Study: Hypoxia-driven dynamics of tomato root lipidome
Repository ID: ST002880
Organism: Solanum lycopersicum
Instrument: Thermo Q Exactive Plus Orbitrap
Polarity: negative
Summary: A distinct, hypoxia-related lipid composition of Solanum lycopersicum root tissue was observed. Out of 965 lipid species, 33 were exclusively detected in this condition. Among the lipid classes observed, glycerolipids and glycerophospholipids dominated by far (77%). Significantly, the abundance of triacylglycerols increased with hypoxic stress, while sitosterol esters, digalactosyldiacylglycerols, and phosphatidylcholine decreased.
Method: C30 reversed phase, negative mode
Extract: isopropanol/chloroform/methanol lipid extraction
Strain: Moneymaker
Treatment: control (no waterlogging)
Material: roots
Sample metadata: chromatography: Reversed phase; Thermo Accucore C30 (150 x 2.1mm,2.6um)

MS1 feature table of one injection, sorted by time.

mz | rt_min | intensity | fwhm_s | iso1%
327.1176 | 1.09 | 1.8e5 | 22 | -
341.1794 | 1.09 | 1.8e5 | 16 | -
287.1868 | 1.09 | 1.5e5 | 13 | -
395.2038 | 1.12 | 6.2e5 | 10 | -
413.1907 | 1.12 | 6.1e5 | 11 | 28
311.1868 | 1.12 | 5.1e5 | 13 | -
255.1603 | 1.12 | 4.9e5 | 13 | -
307.1917 | 1.12 | 4.6e5 | 13 | -
373.1593 | 1.12 | 4.3e5 | 8 | -
209.1543 | 1.12 | 4.3e5 | 10 | -
315.1814 | 1.12 | 4.0e5 | 14 | -
347.1437 | 1.12 | 3.9e5 | 11 | -
388.2071 | 1.12 | 3.7e5 | 8 | -
369.2286 | 1.12 | 3.6e5 | 10 | -
411.1753 | 1.12 | 3.5e5 | 8 | -
355.2130 | 1.12 | 3.5e5 | 13 | -
217.1443 | 1.12 | 3.4e5 | 10 | -
319.1485 | 1.12 | 2.8e5 | 11 | -
411.2362 | 1.12 | 2.3e5 | 6 | -
441.2497 | 1.12 | 2.2e5 | 11 | -
277.1446 | 1.12 | 1.9e5 | 10 | -
115.9593 | 1.12 | 1.5e5 | 21 | -
313.2025 | 1.12 | 1.4e5 | 13 | -
222.8779 | 1.12 | 1.4e5 | 21 | -
355.1951 | 1.12 | 1.4e5 | 8 | -
220.8771 | 1.12 | 1.4e5 | 11 | -
159.0391 | 1.12 | 1.2e5 | 16 | -
385.1595 | 1.12 | 1.1e5 | 13 | -
299.1325 | 1.14 | 6.2e5 | 8 | -
207.1022 | 1.14 | 5.3e5 | 10 | -
357.1646 | 1.14 | 4.7e5 | 6 | -
409.1595 | 1.14 | 4.6e5 | 6 | -
266.0051 | 1.14 | 4.5e5 | 8 | -
296.1506 | 1.14 | 3.7e5 | 10 | -
367.2126 | 1.14 | 3.6e5 | 11 | -
180.0659 | 1.14 | 3.3e5 | 11 | -
429.1857 | 1.14 | 3.3e5 | 10 | -
345.1560 | 1.14 | 3.1e5 | 20 | -
355.1488 | 1.14 | 2.4e5 | 6 | -
269.1761 | 1.14 | 2.3e5 | 14 | -
